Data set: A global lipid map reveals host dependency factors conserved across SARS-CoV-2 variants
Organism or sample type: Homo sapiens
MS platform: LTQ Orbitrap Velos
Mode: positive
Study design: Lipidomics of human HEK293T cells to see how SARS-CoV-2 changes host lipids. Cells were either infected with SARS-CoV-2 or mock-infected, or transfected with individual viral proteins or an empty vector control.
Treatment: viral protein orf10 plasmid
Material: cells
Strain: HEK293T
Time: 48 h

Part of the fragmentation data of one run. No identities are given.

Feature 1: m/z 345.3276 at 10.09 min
strong (>30%): 345.324
medium (5-30%): 95.086 104.993 121.101 253.281 271.291
weak (<5%): 96.092 101.126 106.086 135.117 326.341

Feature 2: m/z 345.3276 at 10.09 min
strong (>30%): 253.278 271.285
medium (5-30%): 99.076 121.149 135.101 149.156 289.288 326.389 327.375
weak (<5%): 84.116 98.137 263.067 284.322 328.168

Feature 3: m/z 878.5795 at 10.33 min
strong (>30%): 693.197 731.521 748.683 749.494
medium (5-30%): 471.316 527.430 637.311 675.352 694.194 787.518 795.879 805.361 843.580 860.617

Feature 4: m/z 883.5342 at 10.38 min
strong (>30%): 605.414 661.516
medium (5-30%): 527.341 583.538 606.244 662.595 840.472
weak (<5%): 631.491 639.560 741.562 822.820 825.156

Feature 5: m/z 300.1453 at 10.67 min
strong (>30%): 268.287 282.332
medium (5-30%): 269.747 283.272
weak (<5%): 124.066 135.090 213.182 243.206 257.097 269.087

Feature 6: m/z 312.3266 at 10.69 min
strong (>30%): 312.327
medium (5-30%): 311.294 312.299 312.363
weak (<5%): 312.258

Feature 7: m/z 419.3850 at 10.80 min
strong (>30%): 127.017 275.239 285.099 334.023 356.326 361.342 375.078 401.315 402.271
medium (5-30%): 320.007 345.338 363.332 373.462 377.252

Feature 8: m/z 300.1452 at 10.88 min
strong (>30%): 300.145
weak (<5%): 268.264 269.268

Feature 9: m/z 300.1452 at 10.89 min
strong (>30%): 282.282 283.322
medium (5-30%): 109.117 110.968 240.216 265.293
weak (<5%): 122.968 146.123 185.191 200.140 234.184 241.004

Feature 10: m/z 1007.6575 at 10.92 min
strong (>30%): 723.588 903.689 922.532 925.640 948.029 988.691 989.677
medium (5-30%): 629.625 631.572 640.869 689.481 701.342 745.650 930.737

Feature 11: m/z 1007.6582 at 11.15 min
strong (>30%): 467.192 700.898 741.031 779.961 781.409 837.601 866.700 925.067 944.272 949.486 989.423 990.454
medium (5-30%): 922.600 925.706

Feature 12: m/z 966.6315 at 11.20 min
strong (>30%): 764.271 893.494 904.213 930.712 936.471 949.558
medium (5-30%): 557.321 583.377 688.386 815.061 837.334 847.631 909.362 948.132

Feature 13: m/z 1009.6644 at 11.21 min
strong (>30%): 357.336 397.251 618.598 703.127 803.003 869.694 876.718 924.806 946.018 949.406 951.694 965.842 990.804 992.050

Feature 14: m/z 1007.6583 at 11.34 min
strong (>30%): 417.175 723.712 725.757 865.699 922.711 925.565 947.830 949.600 964.136 988.536
medium (5-30%): 766.502 930.866 950.363 951.414

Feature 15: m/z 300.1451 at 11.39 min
strong (>30%): 268.278 282.325
medium (5-30%): 269.310 283.199
weak (<5%): 142.082 200.108 211.188 220.201 240.268 242.066 258.722

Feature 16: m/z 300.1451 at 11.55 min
strong (>30%): 269.311 282.165 283.320
medium (5-30%): 152.103 198.980 240.248 265.258
weak (<5%): 93.096 223.256

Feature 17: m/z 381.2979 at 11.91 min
strong (>30%): 380.350 381.299
medium (5-30%): 381.354
weak (<5%): 380.263 380.289 380.311 380.437 381.184 381.205 381.237 381.259

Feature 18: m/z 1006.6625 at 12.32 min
strong (>30%): 709.100 765.280 820.665 821.400
medium (5-30%): 599.471 653.344 691.319 708.073 731.523 747.309 763.301 764.453 803.500 819.468

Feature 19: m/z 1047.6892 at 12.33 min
strong (>30%): 250.214 623.516 628.543 691.343 955.572 962.107 966.612 971.552 989.557 991.587
medium (5-30%): 469.367 731.615 949.409 987.946

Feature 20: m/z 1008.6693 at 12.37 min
strong (>30%): 710.450 711.326 765.526 766.401 767.196 823.450
medium (5-30%): 654.339 655.306 709.612 731.548 732.626 821.715 822.670 897.652

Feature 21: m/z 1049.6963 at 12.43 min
strong (>30%): 932.654 934.378 964.424 968.025 975.937 991.342 1008.501 1026.717 1031.226 1032.864
medium (5-30%): 724.643 727.439 771.364 906.269

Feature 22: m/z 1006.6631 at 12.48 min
strong (>30%): 709.148 765.337 820.444 821.403
medium (5-30%): 543.352 599.397 653.280 675.380 747.624 764.332 803.467 819.583 877.653 988.741

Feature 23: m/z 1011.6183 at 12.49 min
strong (>30%): 733.397 921.648
medium (5-30%): 703.408 711.397 734.560 899.661 922.696
weak (<5%): 920.632

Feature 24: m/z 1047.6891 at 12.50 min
strong (>30%): 329.248 795.310 883.733 921.363 931.529 966.056 987.901 989.453 1004.131 1011.670
medium (5-30%): 987.155 991.048 997.842 1003.092

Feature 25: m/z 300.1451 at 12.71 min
strong (>30%): 283.351
medium (5-30%): 101.119 189.181 212.214 225.176 240.077 241.264 254.310 259.324 264.325 265.067 281.260

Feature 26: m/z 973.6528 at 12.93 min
strong (>30%): 555.198 617.216 955.672
medium (5-30%): 445.039 463.316 504.948 635.296 666.585 803.428 888.405 891.218 913.810 938.089 965.125

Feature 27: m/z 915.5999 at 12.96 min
strong (>30%): 716.004 770.933 795.631 827.579 849.195 857.521 872.107 887.122 898.111
medium (5-30%): 304.359 394.996 661.514 833.492 855.573

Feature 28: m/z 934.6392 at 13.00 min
strong (>30%): 693.370 731.444 748.433 749.428 787.573 804.934 899.726
medium (5-30%): 583.438 637.303 659.542 766.418 822.285 876.688 898.441

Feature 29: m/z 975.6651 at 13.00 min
strong (>30%): 555.405 619.282 620.158 738.092 856.418 859.244 866.423 893.599 917.524 940.949
medium (5-30%): 279.085 652.754 918.585 944.598

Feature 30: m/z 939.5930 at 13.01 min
strong (>30%): 661.495
medium (5-30%): 631.471 638.561 639.516 660.562

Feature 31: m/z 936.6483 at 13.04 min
strong (>30%): 637.449 659.491 694.678 750.501 751.461 901.808
medium (5-30%): 584.522 660.472 732.479 733.510 749.109 789.668 844.766 845.610

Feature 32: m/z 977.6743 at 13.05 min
strong (>30%): 397.404 601.428 613.498 639.496 685.395 750.148 837.565 895.505 917.836 941.685
medium (5-30%): 603.423 700.207 717.268 959.692

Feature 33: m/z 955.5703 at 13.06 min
strong (>30%): 663.361 677.506 695.401 897.995 925.646
medium (5-30%): 508.596 551.286 661.599 675.634 826.571 843.605 871.930 899.912 926.821

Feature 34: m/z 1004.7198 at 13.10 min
strong (>30%): 637.182 675.321 731.512 749.215 840.597 929.844 944.828 946.198 960.971 968.559 986.289
medium (5-30%): 527.447 693.207 947.944

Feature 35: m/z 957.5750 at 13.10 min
strong (>30%): 664.334 678.507 679.453 899.754 914.742 928.120 938.811
medium (5-30%): 535.266 556.424 665.517 691.696 697.371 803.737 861.681

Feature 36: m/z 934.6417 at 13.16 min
strong (>30%): 693.476 731.633 749.387 899.791
medium (5-30%): 527.461 637.322 692.703 747.516 748.451 787.602 805.378 806.104 843.693 861.345

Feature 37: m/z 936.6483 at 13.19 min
strong (>30%): 694.365 733.582 749.491 750.471 751.493 901.765
medium (5-30%): 528.556 659.552 676.300 695.362 732.431 789.576 804.362 806.419

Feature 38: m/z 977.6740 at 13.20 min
strong (>30%): 323.153 367.185 616.655 732.552 881.428 895.605 934.698 960.245
medium (5-30%): 527.522 676.425 685.486 693.406 717.424 874.715

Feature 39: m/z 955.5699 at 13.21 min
strong (>30%): 899.680
medium (5-30%): 677.512 695.574 843.564 898.668 913.620 925.682
weak (<5%): 663.384 912.906

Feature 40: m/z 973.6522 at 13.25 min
strong (>30%): 555.374 604.345 699.699 714.445 757.650 888.428 891.510 900.056 913.514 915.481 916.567 931.693 940.875 941.786

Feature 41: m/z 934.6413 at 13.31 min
strong (>30%): 335.253 632.732 731.567 748.747 749.469 782.378 787.612 849.548 852.773 860.787 871.844 875.638 888.796 899.699

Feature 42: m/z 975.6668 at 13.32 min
strong (>30%): 464.454 478.266 537.174 641.361 789.409 802.884 813.545 825.474 892.614 907.348 915.622 917.615 918.617 958.514

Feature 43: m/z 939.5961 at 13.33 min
strong (>30%): 661.454 662.497
medium (5-30%): 583.295 631.481 632.369 639.543
weak (<5%): 272.914 361.987 443.231 513.115 685.617 866.594 880.541 931.624

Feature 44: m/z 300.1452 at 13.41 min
strong (>30%): 258.274 268.278 282.352 283.313
medium (5-30%): 167.184 227.196 241.176 243.133 269.332
weak (<5%): 128.901 170.222 181.049 254.230

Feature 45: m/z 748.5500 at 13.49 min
strong (>30%): 184.034 476.389 494.315 504.399 522.416
medium (5-30%): 690.779 730.572
weak (<5%): 666.173 667.221 729.762

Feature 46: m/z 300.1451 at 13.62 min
strong (>30%): 240.293 256.234 283.322
medium (5-30%): 155.130 160.960 168.125 171.201 228.223 242.197
weak (<5%): 247.241

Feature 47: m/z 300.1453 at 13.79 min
strong (>30%): 268.331 282.285 283.334
medium (5-30%): 102.120 148.080 212.140 227.188 239.271 240.254 281.265
weak (<5%): 111.952 139.131 199.135 258.257

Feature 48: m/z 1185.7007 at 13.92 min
strong (>30%): 308.961 607.724 823.183 901.506 903.788 941.784 1109.497 1117.563 1119.445 1124.503 1140.822 1147.440 1149.922 1169.129

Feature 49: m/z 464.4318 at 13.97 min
strong (>30%): 91.889 95.035 102.097 135.841 147.850 171.140 320.882 421.052

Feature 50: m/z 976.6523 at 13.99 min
strong (>30%): 457.193 623.132 679.058
medium (5-30%): 513.233 563.285 569.311 621.842 677.873 681.516 734.001 734.770 735.427
weak (<5%): 675.462 731.533

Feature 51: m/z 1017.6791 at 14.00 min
strong (>30%): 371.194 710.727 897.562 899.690 901.626 932.515 935.411 957.754 960.658 980.552 987.537 999.523
medium (5-30%): 419.340 986.562

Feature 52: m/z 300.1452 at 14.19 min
strong (>30%): 243.253 268.201 282.300 283.290
medium (5-30%): 83.061 226.282 247.148 265.314
weak (<5%): 88.082 106.073 109.100 112.116 189.086 273.248

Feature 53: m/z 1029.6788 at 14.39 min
strong (>30%): 613.514 700.260 739.442 775.528 865.310 899.907 901.586 945.874 947.305 960.150 968.390 983.141 985.520 1020.284

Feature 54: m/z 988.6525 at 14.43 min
strong (>30%): 469.200 635.157 690.972
medium (5-30%): 525.289 563.363 581.382 633.220 634.070 689.728 692.158 693.399 746.663 747.372 803.283

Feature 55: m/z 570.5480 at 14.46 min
strong (>30%): 225.200 272.298
medium (5-30%): 135.131 151.135 254.298 328.377 553.551
weak (<5%): 120.994 125.124 172.187 283.245 371.339 514.705 552.596

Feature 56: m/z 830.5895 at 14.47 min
strong (>30%): 430.499 459.303 631.696 710.681 749.136 756.557 772.331 812.784 813.642
medium (5-30%): 197.035 645.593 723.700 745.722 767.660

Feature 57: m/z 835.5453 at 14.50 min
strong (>30%): 266.004 570.548
medium (5-30%): 120.966 168.027 592.531
weak (<5%): 272.297

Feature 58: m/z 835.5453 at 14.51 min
strong (>30%): 265.919 570.502
medium (5-30%): 592.593 690.498 737.501

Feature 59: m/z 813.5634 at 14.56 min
strong (>30%): 571.467 628.791 701.735 739.581 754.721 795.746 796.711
medium (5-30%): 463.238 465.374 570.562 601.536 651.593 732.341 769.487

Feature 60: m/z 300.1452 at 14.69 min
strong (>30%): 283.294
medium (5-30%): 199.075 203.920 223.134 226.283 240.215 259.200 269.303 281.183
weak (<5%): 106.136 255.261 256.136 258.186 264.240

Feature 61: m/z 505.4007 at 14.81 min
strong (>30%): 487.427 488.397
medium (5-30%): 361.079 362.059 400.455 415.317 420.923 445.353 446.930 447.540 461.965 485.931 494.299 497.321

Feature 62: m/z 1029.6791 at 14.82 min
strong (>30%): 754.471 756.944 785.790 837.688 880.726 973.811 986.229
medium (5-30%): 712.481 911.365 912.192 926.703 969.639 971.255 993.466

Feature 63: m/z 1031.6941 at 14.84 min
strong (>30%): 629.251 754.452 857.756 911.259 927.272 941.820 946.744 949.638 968.293 971.647 993.275 995.342 1014.862
medium (5-30%): 652.341

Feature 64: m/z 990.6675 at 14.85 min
strong (>30%): 471.220 637.134 692.695 693.363
medium (5-30%): 527.296 563.246 583.354 634.962 635.896 675.462 691.693 731.508 748.234 749.219

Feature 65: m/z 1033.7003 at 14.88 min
strong (>30%): 599.528 913.529 931.949 948.420 951.253 972.954 973.698 974.440 1015.651 1016.790
medium (5-30%): 855.658 899.581 914.191 943.502

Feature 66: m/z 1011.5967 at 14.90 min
strong (>30%): 953.596
medium (5-30%): 293.187 437.248 733.234 926.637 929.613 951.651 954.739 955.709 971.219 981.778 992.990 994.833 996.764

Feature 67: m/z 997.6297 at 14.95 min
strong (>30%): 717.605 718.528 719.516
medium (5-30%): 696.558 697.654 922.623 923.704
weak (<5%): 901.757 912.669

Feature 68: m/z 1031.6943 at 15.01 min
strong (>30%): 895.649 939.370 950.366 970.528 971.370 1013.854 1031.698
medium (5-30%): 371.949 488.910 637.190 953.449 969.787 995.645 1014.565

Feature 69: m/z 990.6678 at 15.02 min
strong (>30%): 637.112 693.412
medium (5-30%): 471.220 527.354 583.345 635.580 691.361 692.676 748.428 749.207
weak (<5%): 563.252 619.274 731.554 805.257

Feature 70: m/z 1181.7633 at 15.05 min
strong (>30%): 615.087 815.543 819.621 844.645 855.786 947.348 1096.359 1097.537 1114.369 1120.070 1121.625 1134.222 1138.751 1145.379

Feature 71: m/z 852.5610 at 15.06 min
strong (>30%): 184.074 286.991 765.447
medium (5-30%): 137.869 142.092 142.103 222.999 324.050 572.331 733.307 817.244
weak (<5%): 103.943 651.035 742.441

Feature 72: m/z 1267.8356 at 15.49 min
strong (>30%): 625.186 825.354 845.535 870.726 921.801 929.787 937.775 940.709 947.474 989.719 1066.524 1207.444 1209.794 1233.608

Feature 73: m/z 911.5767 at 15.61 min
strong (>30%): 651.704 826.591
medium (5-30%): 285.043 369.223 567.758 627.611 669.712 767.992 791.779 829.795 837.540 853.559 879.361 894.845

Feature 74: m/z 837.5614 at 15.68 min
strong (>30%): 652.644 777.673 819.457
medium (5-30%): 481.328 556.323 577.723 617.983 651.587 752.546 769.856 774.927 778.526 780.442 820.589

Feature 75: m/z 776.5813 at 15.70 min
strong (>30%): 184.019 504.321 522.319
medium (5-30%): 717.439 758.591
weak (<5%): 593.444

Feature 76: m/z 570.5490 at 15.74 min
strong (>30%): 225.217 272.312
medium (5-30%): 121.071 135.015 137.069 207.214 254.295 496.508 553.472
weak (<5%): 123.149 149.171 151.159 163.196 283.321

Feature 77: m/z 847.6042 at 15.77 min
strong (>30%): 509.431 662.708
medium (5-30%): 506.179 601.393 653.685 700.451 703.801 735.531 751.368 765.623 787.484 790.360 829.299 830.789

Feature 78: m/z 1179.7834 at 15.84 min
strong (>30%): 592.237 874.499 923.488 1105.274 1162.851
medium (5-30%): 309.167 825.099 875.444 937.807 1057.525 1094.553 1119.138 1148.620 1150.968

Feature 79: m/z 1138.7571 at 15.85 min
strong (>30%): 219.174 563.228 619.291 675.354 731.415 787.479 843.540
medium (5-30%): 163.111 205.123 415.175 471.238 527.297 711.281 729.290

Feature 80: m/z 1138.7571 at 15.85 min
strong (>30%): 563.201 619.263 675.323 729.139 731.408 785.170 841.144
medium (5-30%): 727.813 784.181 787.397 839.974 843.487 896.197 897.242

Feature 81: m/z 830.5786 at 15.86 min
strong (>30%): 743.563 772.586
medium (5-30%): 523.530 570.625 571.623 645.706 677.324 690.023 699.045 745.578 748.823 770.396 771.632 812.620

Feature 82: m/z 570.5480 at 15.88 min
strong (>30%): 225.147 272.245
medium (5-30%): 135.034 149.094 254.229 328.302 496.563
weak (<5%): 121.102 123.000 137.163 158.208 172.205 207.190 514.551

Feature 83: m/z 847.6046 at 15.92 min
strong (>30%): 662.580 789.542
medium (5-30%): 222.164 284.010 459.379 462.373 509.307 591.333 667.357 710.585 735.973 771.612 824.931 829.608

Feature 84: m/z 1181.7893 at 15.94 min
strong (>30%): 654.177 874.660 875.554 917.681 939.645 1107.634 1119.957 1163.793
medium (5-30%): 575.176 825.678 869.860 1081.991 1144.624 1145.783

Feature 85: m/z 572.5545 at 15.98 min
strong (>30%): 225.168 226.197 272.243 273.265 274.301
medium (5-30%): 123.078 135.114 136.089 227.247 254.249 255.288 329.334 497.502 498.586

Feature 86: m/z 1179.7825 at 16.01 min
strong (>30%): 419.167 555.013 651.412 700.701 775.304 863.321 867.543 875.562 901.431 961.614 999.573 1103.589 1119.253 1162.786

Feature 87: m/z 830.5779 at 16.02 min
strong (>30%): 743.537 772.607 812.522
medium (5-30%): 208.068 266.081 570.585 645.512 700.615 727.632 729.726 744.462 771.591 784.904 813.747

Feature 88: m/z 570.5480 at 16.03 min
strong (>30%): 225.161 272.306
medium (5-30%): 123.093 135.164 137.143 149.151 151.087 328.281 496.498
weak (<5%): 121.095 125.135 153.117 207.230 514.573

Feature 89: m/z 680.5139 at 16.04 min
strong (>30%): 184.074
medium (5-30%): 185.077 186.078

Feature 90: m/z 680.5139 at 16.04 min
strong (>30%): 184.025
medium (5-30%): 185.006 186.024

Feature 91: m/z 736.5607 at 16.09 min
strong (>30%): 184.074
medium (5-30%): 104.107 150.005 239.189 311.260 322.237 339.660 348.288 357.143 376.012 417.994 433.239 499.993 595.473
